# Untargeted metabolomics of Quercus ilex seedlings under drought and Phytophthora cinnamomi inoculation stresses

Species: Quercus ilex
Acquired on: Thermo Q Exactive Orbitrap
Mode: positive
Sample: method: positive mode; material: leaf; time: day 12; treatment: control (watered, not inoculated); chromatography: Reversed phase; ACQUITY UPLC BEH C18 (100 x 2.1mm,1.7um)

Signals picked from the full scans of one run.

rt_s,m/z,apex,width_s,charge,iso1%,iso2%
488,409.1614,1.0e6,3,-,-,-
489,577.2972,2.0e6,4,1,30,-
489,385.2917,2.8e6,5,1,22,-
489,553.2610,1.9e6,4,1,32,-
489,201.1634,1.3e6,7,-,-,-
490,263.0557,4.8e6,19,-,-,-
490,379.2448,1.1e6,8,-,-,-
491,355.2449,6.1e6,4,-,-,-
491,333.2630,4.9e6,4,-,-,-
491,361.2343,3.0e6,7,1,21,-
491,297.2420,1.2e6,3,-,-,-
492,237.1845,4.8e6,3,1,15,-
492,223.0632,2.8e6,19,-,-,-
492,259.1664,1.7e6,4,-,-,-
492,367.1510,1.4e6,5,-,-,-
492,327.1585,1.3e6,4,-,-,-
493,531.3496,6.4e6,4,1,28,-
493,353.2292,2.9e6,4,1,20,-
493,527.2454,2.9e6,4,1,26,-
493,341.2657,2.8e6,10,1,19,-
493,671.3755,1.2e6,4,1,42,-
493,227.1637,1.2e6,4,-,-,-
493,509.3677,1.1e6,4,-,-,-
493,451.3198,1.1e6,3,-,-,-
494,489.3567,5.8e6,3,1,32,8
494,668.4358,3.7e6,3,1,37,-
494,205.1584,3.3e6,3,-,-,-
494,541.2976,2.0e6,7,1,30,-
494,471.3461,1.8e6,3,-,-,-
494,351.2136,1.2e6,4,-,-,-
494,439.2295,1.1e6,5,-,-,-
494,261.1821,5.6e6,3,1,16,-
495,325.2732,2.4e6,3,1,24,-
495,237.1455,1.2e6,4,-,-,-
496,523.2878,1.9e6,8,1,26,-
497,339.0536,2.0e6,19,-,-,-
497,421.2188,1.6e6,4,-,-,-
498,259.0936,1.8e6,4,-,-,-
498,395.2760,1.1e6,4,-,-,-
498,163.0386,1.1e6,5,-,-,-
498,203.1791,7.1e6,5,1,16,-
498,221.1896,1.3e6,15,-,-,-
499,251.1613,3.7e6,3,1,14,-
499,193.1584,2.0e6,3,-,-,-
499,211.1689,1.9e6,4,-,-,-
499,293.2083,1.3e6,4,-,-,-
500,531.3495,3.5e6,5,1,31,-
500,277.0714,1.1e6,23,-,-,-
501,577.2973,1.5e6,4,1,36,-
502,140.0679,1.7e6,50,-,-,-
503,311.2188,1.9e6,4,1,18,-
503,255.1562,1.8e6,4,-,-,-
503,537.2662,1.6e6,5,1,28,-
503,271.2263,1.0e6,3,-,-,-
504,127.9791,1.6e6,203,-,-,-
504,345.2994,1.1e6,7,-,-,-
507,529.3338,6.0e6,5,1,29,-
507,249.1457,3.6e6,4,-,-,-
507,291.2678,1.8e6,7,1,24,-
507,309.2783,1.7e6,7,1,23,-
507,273.1531,1.5e6,4,2,29,-
507,421.2189,1.4e6,4,1,24,-
507,227.1638,1.1e6,4,-,-,-
507,125.9860,8.6e6,73,-,-,-
507,249.1093,1.6e6,4,-,-,-
508,341.2659,3.1e6,5,1,19,-
508,381.2605,1.8e6,4,1,19,-
508,279.1926,9.9e5,3,-,-,-
509,847.1830,8.1e6,3,1,48,15
509,825.2013,6.2e6,3,1,48,-
509,432.0776,1.6e6,3,2,51,-
509,317.1718,1.4e6,4,-,-,-
510,259.1664,1.7e6,4,-,-,-
510,279.0988,1.1e6,3,-,-,-
511,437.1927,7.0e6,3,1,28,-
511,191.1426,2.7e6,4,-,-,-
511,415.2107,2.6e6,3,-,-,-
511,213.1245,1.5e6,3,-,-,-
511,432.2373,1.4e6,3,-,-,-
512,275.2001,1.9e6,4,-,-,-
512,423.2345,1.9e6,5,1,22,-
512,271.1212,1.8e6,3,-,-,-
512,123.1166,5.7e6,5,1,10,-
512,253.0742,4.7e6,4,-,-,-
512,673.3913,3.5e6,3,1,36,9
512,285.1005,2.3e6,4,-,-,-
512,497.2137,2.2e6,3,-,-,-
512,181.1219,2.0e6,4,-,-,-
512,663.3339,1.5e6,6,1,35,-
512,183.1376,1.4e6,5,-,-,-
512,169.1220,1.0e6,5,-,-,-
512,203.1039,1.0e6,4,-,-,-
513,245.1144,9.2e6,3,1,15,-
513,105.0333,2.9e6,3,-,-,-
513,167.0700,1.5e6,4,-,-,-
514,293.2834,6.2e6,4,1,20,-
514,347.3150,3.8e6,4,1,22,-
514,311.2939,2.6e6,4,1,20,-
514,329.3045,2.3e6,4,1,19,-
514,431.2672,1.2e6,4,-,-,-
514,385.2706,1.2e6,4,-,-,-
515,259.1664,1.9e6,5,1,17,-
516,537.2663,2.4e6,5,1,27,-
516,275.1613,2.0e6,4,-,-,-
516,134.9962,7.9e6,91,-,-,-
516,365.2656,4.2e6,15,1,23,-
518,527.3182,4.8e6,4,1,30,-
518,253.1406,2.5e6,3,-,-,-
518,421.2189,1.4e6,4,-,-,-
518,307.2626,1.1e6,5,-,-,-
518,231.1587,9.9e5,3,-,-,-
519,847.1831,6.1e6,3,1,45,15
519,825.2014,5.4e6,3,1,43,14
519,555.2768,2.8e6,4,1,27,-
519,432.0776,1.6e6,3,2,54,-
519,129.1271,1.5e6,3,-,-,-
519,539.1538,1.0e6,3,-,-,-
520,299.1614,7.4e6,3,1,18,-
520,221.1169,3.4e6,3,-,-,-
520,111.1166,2.4e6,4,-,-,-
520,277.1793,1.9e6,3,-,-,-
520,294.2059,1.7e6,3,-,-,-
520,309.2052,1.1e6,4,-,-,-
521,199.1690,3.2e6,4,-,-,-
521,261.1821,6.2e6,4,1,16,-
521,221.1896,1.6e6,5,-,-,-
522,553.2609,1.4e6,4,-,-,-
523,523.2870,6.8e6,5,1,28,-
523,172.1692,2.6e6,4,-,-,-
523,271.1688,1.6e6,3,-,-,-
523,263.1977,1.2e6,3,-,-,-
524,309.2783,3.2e6,6,1,21,-
524,291.2678,1.9e6,11,1,21,-
524,327.2888,1.1e6,6,-,-,-
524,407.2397,1.0e6,10,-,-,-
525,200.2370,9.7e6,4,1,15,-
525,369.2969,5.1e6,6,-,-,-
525,135.0797,2.3e6,3,-,-,-
525,783.5003,1.5e6,2,-,-,-
525,347.3150,1.3e6,3,-,-,-
525,311.2939,1.1e6,4,-,-,-
525,781.4847,1.1e6,4,-,-,-
526,243.0956,9.9e6,3,2,28,-
526,474.2842,9.6e6,4,1,29,6
526,119.0851,8.4e6,3,1,10,-
526,846.4409,8.3e6,3,1,56,15
526,460.2685,5.8e6,5,1,25,5
526,499.1630,5.3e6,3,1,30,-
526,446.2530,4.9e6,5,1,28,-
526,476.2635,4.9e6,4,1,30,-
526,281.1379,4.5e6,3,1,23,-
526,867.3700,4.0e6,3,1,49,20
526,483.2480,3.0e6,4,1,26,-
526,247.5957,2.8e6,3,2,26,-
526,434.1843,2.7e6,3,-,-,-
526,462.2478,2.5e6,3,1,26,-
526,227.0821,2.4e6,3,2,24,-
526,444.2373,2.1e6,4,1,31,-
526,483.1857,1.9e6,3,1,24,-
526,236.0877,1.9e6,3,-,-,-
526,458.2526,1.8e6,3,-,-,-
526,488.2998,1.7e6,3,1,37,-
526,107.0853,1.5e6,5,-,-,-
526,259.1087,1.3e6,3,-,-,-
526,505.1800,1.3e6,4,1,43,-
526,299.1484,1.3e6,3,-,-,-
528,203.1791,3.0e6,6,1,20,-
529,423.2346,2.0e6,4,1,20,-
529,817.4332,1.1e6,3,-,-,-
529,365.2656,1.8e6,7,-,-,-
529,453.1874,1.3e6,3,-,-,-
530,249.1457,2.1e6,3,-,-,-
530,293.1507,1.9e6,4,-,-,-
530,419.2396,1.8e6,3,-,-,-
530,227.1638,1.7e6,3,-,-,-
530,271.1688,1.6e6,4,-,-,-
531,359.2186,3.2e6,3,1,24,-
531,301.2157,1.3e6,3,-,-,-
531,327.2888,1.0e6,4,-,-,-
532,489.3566,4.8e6,3,1,33,-
532,296.2192,4.7e6,4,-,-,-
532,471.3462,3.2e6,3,-,-,-
532,513.3388,2.3e6,3,-,-,-
532,228.1955,1.9e6,3,-,-,-
532,635.4144,1.9e6,3,1,43,-
532,814.4934,1.8e6,3,-,-,-
532,499.2294,1.2e6,3,-,-,-
532,797.4669,1.0e6,8,-,-,-
533,261.1821,1.6e6,5,1,13,-
534,537.2661,4.7e6,15,1,29,-
534,297.1821,3.1e6,4,1,21,-
534,275.2002,2.0e6,4,1,15,-
534,345.2395,4.0e6,7,1,18,-
534,293.2083,1.4e6,3,-,-,-
534,501.2815,1.1e6,7,-,-,-
535,379.2448,1.7e6,4,-,-,-
537,249.1821,4.2e6,3,-,-,-
537,325.2708,3.9e6,6,1,20,-
538,277.1795,6.9e6,3,1,17,-
538,489.3567,5.0e6,3,1,32,-
538,203.1063,4.6e6,3,-,-,-
538,161.0958,3.9e6,3,-,-,-
538,336.2527,3.2e6,3,1,23,-
538,471.3462,3.1e6,4,1,36,-
538,306.2059,3.0e6,3,-,-,-
538,322.2371,2.6e6,3,-,-,-
538,308.2215,2.6e6,3,-,-,-
538,814.4936,2.4e6,3,1,41,-
538,881.4190,2.0e6,5,1,45,-
538,635.4144,1.9e6,4,-,-,-
538,315.1352,1.7e6,3,-,-,-
538,331.1875,1.2e6,3,-,-,-
538,513.3389,3.0e6,5,1,29,-
538,279.1567,1.3e6,4,-,-,-
538,379.2812,1.3e6,4,1,24,-
538,532.3110,1.0e6,11,1,29,-
539,415.2108,4.5e6,4,1,25,-
539,149.0958,3.9e6,4,-,-,-
539,453.1666,1.8e6,3,-,-,-
540,125.9860,8.2e6,6,-,-,-
540,359.2397,5.5e6,3,1,17,-
540,354.2843,4.0e6,3,-,-,-
540,539.2822,3.0e6,7,-,-,-
541,673.3912,9.1e6,4,1,39,-
541,657.3961,3.4e6,3,1,39,-
541,91.0542,1.8e6,3,-,-,-
542,553.2973,6.4e6,4,1,31,-
542,345.2393,4.7e6,4,1,23,-
542,351.2522,1.1e6,4,-,-,-
542,249.1820,5.6e6,3,1,15,-
542,333.2030,3.0e6,5,1,16,-
542,303.1949,1.5e6,3,-,-,-
543,373.2111,2.6e6,3,-,-,-
544,383.2761,4.6e6,3,1,22,-
544,347.2551,3.0e6,5,1,22,-
544,241.1769,2.8e6,3,-,-,-
544,351.2290,2.6e6,3,-,-,-
544,183.1352,1.2e6,5,-,-,-
545,263.1977,1.5e6,7,1,15,-
546,349.2707,3.2e6,4,-,-,-
546,221.1169,2.6e6,3,-,-,-
546,309.2055,2.6e6,3,-,-,-
546,292.2242,1.9e6,5,1,18,-
546,325.2708,1.5e6,7,1,19,-
546,453.3355,2.3e6,3,-,-,-
546,272.2579,1.2e6,3,-,-,-
548,553.2973,9.2e6,3,1,28,-
548,259.1664,2.5e6,4,1,17,-
548,351.2522,1.8e6,3,-,-,-
549,257.1508,1.7e6,2,-,-,-
550,331.1874,1.9e6,4,-,-,-
550,337.0744,1.4e6,11,1,18,17
551,277.1794,7.0e6,4,1,18,-
551,503.2607,2.4e6,5,1,33,-
551,338.2660,1.5e6,3,-,-,-
551,161.0958,1.3e6,4,-,-,-
551,261.1821,1.2e6,4,-,-,-
552,437.1927,5.3e6,3,1,26,-
552,365.2656,2.1e6,8,1,22,-
554,369.2969,6.0e6,3,1,21,-
554,675.4072,1.0e6,3,-,-,-
555,249.1845,2.4e6,3,-,-,-
555,271.1663,1.4e6,3,-,-,-
555,261.1245,1.0e6,3,-,-,-
555,345.2031,9.2e6,3,1,22,-
555,323.2212,5.4e6,3,-,-,-
555,365.2769,5.0e6,3,1,17,-
555,343.2949,5.0e6,3,1,21,-
555,281.1719,1.6e6,3,-,-,-
556,453.3355,3.8e6,3,-,-,-
556,275.2729,1.7e6,4,-,-,-
556,657.3961,1.6e6,3,-,-,-
556,506.3833,1.3e6,3,-,-,-
557,219.1739,1.9e6,4,-,-,-
558,391.2448,6.5e6,3,1,23,-
558,191.0851,5.4e6,4,-,-,-
558,132.9580,2.9e6,76,-,-,-
558,267.1562,2.1e6,4,-,-,-
558,277.1195,1.9e6,3,-,-,-
558,351.2519,1.2e6,3,-,-,-
560,173.9846,2.7e6,209,-,-,-
560,343.2239,1.8e6,4,1,20,-
560,803.4539,1.7e6,3,-,-,-
560,221.1507,1.3e6,3,-,-,-
560,338.2659,2.1e6,3,-,-,-
562,293.2834,3.7e6,4,1,22,-
562,242.2838,2.6e6,3,-,-,-
562,275.2729,1.4e6,4,-,-,-
564,313.2133,2.6e6,2,-,-,-
564,289.1769,1.9e6,3,-,-,-
564,249.1846,1.6e6,4,-,-,-
564,261.1821,1.5e6,3,-,-,-
564,228.2682,3.6e6,3,-,-,-
564,511.3390,1.1e6,3,-,-,-
564,296.2580,1.1e6,3,-,-,-
565,289.1535,3.6e6,3,-,-,-
565,267.1715,1.8e6,3,-,-,-
566,331.1507,1.9e6,5,-,-,-
567,505.2762,1.4e6,3,1,34,-
568,278.2475,1.3e6,5,1,22,-
568,291.2290,1.1e6,3,-,-,-
568,305.2107,8.0e6,3,1,21,-
568,316.2841,2.1e6,3,-,-,-
569,351.0988,7.4e6,3,1,20,-
569,318.2399,6.6e6,9,1,18,-
569,91.0539,2.3e6,2,-,-,-
569,397.0952,1.2e6,3,-,-,-
569,372.2163,1.1e6,3,-,-,-
569,358.2004,1.0e6,3,-,-,-
569,267.1714,1.0e6,3,-,-,-
569,344.1851,1.0e6,3,-,-,-
570,74.0962,4.4e6,83,-,-,-
570,296.2581,1.5e6,3,-,-,-
570,347.2548,1.5e6,4,-,-,-
571,281.1720,4.8e6,3,1,16,-
571,613.2765,3.3e6,4,1,35,-
571,349.2706,1.6e6,7,-,-,-
571,337.2345,1.5e6,3,-,-,-
571,259.1899,1.4e6,3,-,-,-
571,93.0544,1.3e6,282,-,-,-
572,363.1108,8.7e6,3,1,21,-
572,338.2318,5.2e6,4,1,21,-
572,324.2163,3.7e6,4,-,-,-
572,395.1372,3.6e6,3,-,-,-
572,369.1279,3.6e6,4,1,24,-
572,310.2347,3.3e6,4,-,-,-
572,79.0752,2.6e6,87,-,-,-
572,310.2005,2.4e6,4,-,-,-
572,121.0282,2.0e6,4,-,-,-
572,288.2532,1.9e6,2,-,-,-
572,347.1331,1.4e6,4,-,-,-
572,381.0837,1.2e6,4,-,-,-
572,75.2840,1.2e6,4,-,-,-
572,479.2603,9.9e5,3,-,-,-
572,273.1820,1.1e6,5,-,-,-
572,507.3648,1.1e6,4,-,-,-
575,315.1926,3.0e6,5,1,20,-
576,383.2034,3.3e6,4,1,24,-
576,497.3594,1.8e6,3,-,-,-
576,295.1666,1.4e6,3,-,-,-
577,222.1825,9.4e6,3,1,12,-
577,320.2555,8.6e6,4,1,19,-
577,333.1731,3.0e6,3,1,15,-
577,339.1901,2.7e6,3,-,-,-
577,280.2631,2.2e6,4,-,-,-
577,327.2313,1.4e6,3,-,-,-
578,293.2086,4.0e6,4,1,15,-
578,285.2420,1.6e6,4,-,-,-
582,326.3777,8.7e6,2,1,24,-
582,318.2399,7.4e6,6,1,21,-
582,296.2581,1.6e6,6,1,19,-
583,647.3392,5.7e6,6,1,32,7
583,431.2549,3.5e6,3,1,34,-
583,391.2625,1.7e6,3,-,-,-
583,373.2520,1.3e6,3,-,-,-
583,235.1663,1.3e6,3,-,-,-
583,332.1555,1.1e6,5,2,42,-
584,365.2657,2.8e6,3,-,-,-
584,401.2423,1.3e6,3,-,-,-
585,310.2371,6.1e6,3,-,-,-
585,280.2631,4.1e6,4,1,17,-
585,411.0930,2.4e6,3,1,32,-
585,495.3437,1.7e6,4,1,35,-
586,290.2322,2.4e6,3,-,-,-
586,311.1614,1.9e6,3,-,-,-
586,231.1587,1.7e6,3,-,-,-
587,269.2083,7.3e6,3,-,-,-
587,284.3307,3.5e6,3,1,24,-
587,361.2343,1.9e6,4,-,-,-
588,224.0558,2.2e6,3,-,-,-
588,353.3020,1.7e6,2,-,-,-
588,431.2550,1.7e6,6,1,25,-
589,199.1690,2.8e6,3,-,-,-
589,111.1166,1.4e6,3,-,-,-
589,304.2478,1.2e6,3,-,-,-
589,467.3487,1.2e6,3,-,-,-
589,453.3333,1.1e6,3,-,-,-
590,324.2144,3.1e6,3,-,-,-
590,313.2344,2.7e6,4,-,-,-
590,317.2082,2.0e6,8,1,20,-
591,497.3593,9.7e6,3,1,33,-
591,319.2239,4.9e6,4,1,21,-
591,279.2314,3.1e6,4,1,19,-
591,315.1562,2.6e6,4,1,18,-
591,357.2605,2.3e6,3,-,-,-
592,287.2212,2.0e6,4,-,-,-
592,401.2866,1.6e6,4,-,-,-
592,445.3128,1.3e6,4,-,-,-
593,242.2837,1.5e6,3,-,-,-
593,349.2707,1.1e6,8,-,-,-
594,425.2138,5.0e6,3,1,23,-
594,499.3751,3.4e6,4,1,31,-
595,647.3392,5.5e6,4,1,33,-
595,402.3571,5.4e6,3,1,27,-
595,311.1258,1.9e6,3,-,-,-
596,694.3999,5.7e6,2,-,-,-
596,335.2574,3.4e6,4,-,-,-
596,497.3100,3.4e6,2,-,-,-
596,350.1750,3.1e6,2,-,-,-
596,405.2604,1.8e6,4,-,-,-
